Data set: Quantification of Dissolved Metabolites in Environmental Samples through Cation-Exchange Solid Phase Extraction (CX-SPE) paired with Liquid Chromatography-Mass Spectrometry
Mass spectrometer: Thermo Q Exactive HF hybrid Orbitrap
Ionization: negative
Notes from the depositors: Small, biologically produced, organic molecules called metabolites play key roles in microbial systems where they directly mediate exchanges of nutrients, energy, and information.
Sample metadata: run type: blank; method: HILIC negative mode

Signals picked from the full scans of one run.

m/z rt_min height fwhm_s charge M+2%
261.052 1.41 9.2e4 6 - -
305.086 1.41 8.5e4 6 - -
254.141 1.41 8.4e4 7 - -
266.141 1.41 8.4e4 6 - -
236.093 1.41 8.1e4 9 - -
219.078 1.41 7.1e4 8 - -
264.088 1.41 6.5e4 6 - -
253.218 1.41 6.5e4 7 - -
262.073 1.41 5.8e4 8 - -
463.124 1.41 5.1e4 7 - -
265.158 1.41 4.8e4 38 - -
393.082 1.41 4.4e4 6 - -
321.173 1.41 4.1e4 11 - -
116.024 1.43 2.1e5 10 - -
239.129 1.43 2.1e5 6 - -
351.038 1.43 1.9e5 8 - -
202.074 1.43 1.7e5 12 - -
135.056 1.43 1.4e5 5 - -
301.109 1.43 1.4e5 20 - -
302.043 1.43 1.3e5 7 - -
275.032 1.43 9.3e4 7 - -
279.128 1.43 8.7e4 7 - -
152.046 1.43 7.7e4 6 - -
252.052 1.43 6.8e4 6 - -
208.147 1.43 5.5e4 5 - -
209.155 1.44 3.1e5 11 - -
197.155 1.44 2.2e5 6 - -
241.145 1.44 1.7e5 7 - -
247.037 1.44 1.1e5 8 - -
195.139 1.44 1.1e5 7 - -
300.088 1.44 1.1e5 7 - -
236.106 1.44 8.9e4 8 - -
168.989 1.44 8.7e4 6 - -
269.213 1.44 8.6e4 10 - -
169.062 1.44 7.9e4 5 - -
331.156 1.44 7.4e4 13 - -
306.114 1.44 7.3e4 6 - -
255.070 1.44 6.9e4 7 - -
227.238 1.44 5.1e4 8 - -
333.135 1.44 5.0e4 6 - -
122.035 1.46 2.9e5 18 - -
219.139 1.46 2.7e5 10 - -
208.000 1.46 2.6e5 7 - -
225.052 1.46 2.4e5 7 - -
298.072 1.46 2.3e5 8 1 -
173.083 1.46 2.3e5 16 - -
265.084 1.46 2.0e5 11 - -
149.046 1.46 1.7e5 17 - -
213.186 1.46 1.4e5 9 - -
233.155 1.46 9.8e4 14 - -
269.140 1.46 9.6e4 8 - -
151.062 1.46 9.5e4 7 - -
225.150 1.46 9.4e4 10 - -
223.134 1.46 8.2e4 7 - -
301.182 1.46 7.7e4 9 - -
174.067 1.46 7.5e4 10 - -
223.074 1.46 7.2e4 7 - -
147.031 1.46 6.8e4 7 - -
257.155 1.46 6.7e4 7 - -
327.182 1.46 6.1e4 4 - -
204.066 1.46 5.8e4 6 - -
251.129 1.46 5.7e4 7 - -
361.079 1.46 5.7e4 5 - -
307.065 1.46 5.5e4 7 - -
149.060 1.46 5.2e4 8 - -
313.182 1.46 5.1e4 7 - -
61.004 1.46 4.5e4 14 - -
287.130 1.47 2.4e5 17 - -
271.135 1.47 1.9e5 14 - -
283.135 1.47 1.8e5 14 - -
277.145 1.47 1.5e5 17 - -
167.053 1.47 1.2e5 7 - -
313.109 1.47 1.2e5 12 - -
303.071 1.47 1.0e5 7 - -
311.130 1.47 9.7e4 12 - -
327.161 1.47 8.6e4 10 - -
311.094 1.47 8.5e4 7 - -
236.057 1.47 7.7e4 8 - -
341.140 1.47 7.7e4 8 - -
232.026 1.47 7.4e4 7 - -
299.093 1.47 7.0e4 8 - -
331.065 1.47 6.3e4 4 - -
317.050 1.47 5.2e4 6 - -
345.135 1.47 5.1e4 9 - -
187.134 1.49 3.1e5 7 - -
237.093 1.49 2.5e5 7 - -
289.055 1.49 1.8e5 8 - -
315.071 1.49 1.6e5 10 - -
224.020 1.49 1.6e5 8 - -
295.099 1.49 1.4e5 10 - -
315.161 1.49 1.3e5 10 - -
328.029 1.49 1.1e5 7 - -
283.098 1.49 1.0e5 9 - -
327.125 1.49 9.6e4 10 - -
299.166 1.49 9.1e4 9 - -
235.062 1.49 8.6e4 6 - -
277.124 1.49 7.7e4 7 - -
249.150 1.49 7.6e4 8 - -
241.181 1.49 7.5e4 8 - -
331.120 1.49 7.4e4 10 - -
293.119 1.49 7.2e4 7 - -
290.086 1.49 6.1e4 5 - -
229.145 1.49 6.0e4 6 - -
333.172 1.49 5.3e4 7 - -
201.078 1.51 8.9e4 10 - -
339.125 1.51 6.0e4 8 - -
176.083 1.51 5.5e4 9 - -
235.113 1.52 2.0e5 7 - -
229.124 1.52 2.0e5 14 - -
273.150 1.52 1.4e5 15 - -
243.140 1.52 1.3e5 9 - -
221.046 1.52 1.3e5 10 - -
247.062 1.52 1.2e5 10 - -
231.140 1.52 1.1e5 7 - -
227.166 1.52 1.1e5 7 - -
156.056 1.52 1.1e5 13 - -
228.089 1.52 9.3e4 7 - -
102.055 1.52 9.0e4 85 - -
329.177 1.52 7.2e4 12 - -
66.009 1.54 3.3e5 5 - -
90.009 1.54 3.0e5 8 - -
208.061 1.54 2.4e5 10 - -
190.025 1.54 2.4e5 6 - -
93.008 1.54 2.3e5 6 - -
251.108 1.54 2.2e5 7 - -
149.979 1.54 2.0e5 7 - -
217.124 1.54 2.0e5 9 - -
123.067 1.54 2.0e5 9 - -
267.103 1.54 1.9e5 9 - -
135.067 1.54 1.7e5 9 - -
247.134 1.54 1.7e5 6 - -
297.114 1.54 1.7e5 13 - -
221.118 1.54 1.6e5 14 - -
207.066 1.54 1.5e5 8 - -
315.034 1.54 1.4e5 7 - -
303.161 1.54 1.3e5 10 - -
277.109 1.54 1.3e5 20 - -
329.050 1.54 1.2e5 10 - -
329.140 1.54 1.2e5 11 - -
61.027 1.54 1.1e5 29 - -
329.234 1.54 1.1e5 9 - -
279.123 1.54 1.1e5 7 - -
266.104 1.54 1.1e5 8 - -
133.059 1.54 9.5e4 10 - -
216.089 1.54 9.4e4 9 - -
197.083 1.54 7.7e4 9 - -
263.166 1.54 7.2e4 6 - -
170.028 1.54 6.5e4 5 - -
317.104 1.54 6.1e4 6 - -
273.114 1.55 2.9e5 14 - -
259.134 1.55 2.7e5 10 - -
279.103 1.55 2.2e5 7 - -
301.145 1.55 2.0e5 16 - -
285.114 1.55 1.9e5 16 - -
89.014 1.55 1.7e5 13 - -
289.109 1.55 1.6e5 17 - -
205.124 1.55 1.5e5 6 - -
313.145 1.55 1.4e5 15 - -
160.051 1.55 1.3e5 15 - -
287.093 1.55 1.2e5 15 - -
317.140 1.55 1.2e5 13 - -
152.035 1.55 1.1e5 7 - -
279.161 1.55 1.1e5 7 - -
297.078 1.55 1.0e5 10 - -
334.032 1.55 1.0e5 5 - -
319.119 1.55 7.1e4 9 - -
217.087 1.57 3.3e5 8 - -
173.118 1.57 3.2e5 10 - -
301.055 1.57 3.2e5 6 - -
245.119 1.57 3.1e5 17 - -
212.016 1.57 3.0e5 12 - -
257.119 1.57 2.7e5 11 - -
215.108 1.57 2.3e5 9 - -
271.098 1.57 2.3e5 12 - -
219.067 1.57 2.3e5 10 - -
211.134 1.57 2.0e5 11 - -
303.034 1.57 1.9e5 6 - -
255.140 1.57 1.8e5 8 - -
269.119 1.57 1.6e5 20 - -
225.091 1.57 1.6e5 12 - -
301.018 1.57 1.6e5 10 - -
239.141 1.57 1.5e5 39 - -
289.145 1.57 1.5e5 24 - -
287.166 1.57 1.4e5 9 - -
381.204 1.57 1.4e5 45 - -
61.017 1.57 1.4e5 11 - -
231.066 1.57 1.4e5 7 - -
221.155 1.57 1.4e5 26 - -
206.163 1.57 1.1e5 12 - -
261.114 1.58 2.5e5 20 - -
245.082 1.58 2.0e5 15 - -
275.093 1.58 1.6e5 22 - -
299.130 1.58 1.6e5 18 - -
303.124 1.58 1.4e5 23 - -
280.119 1.58 1.3e5 9 - -
183.139 1.58 1.3e5 8 - -
146.097 1.58 1.3e5 10 - -
63.961 1.58 1.1e5 5 - -
329.086 1.58 1.1e5 8 - -
91.980 1.58 1.0e5 9 - -
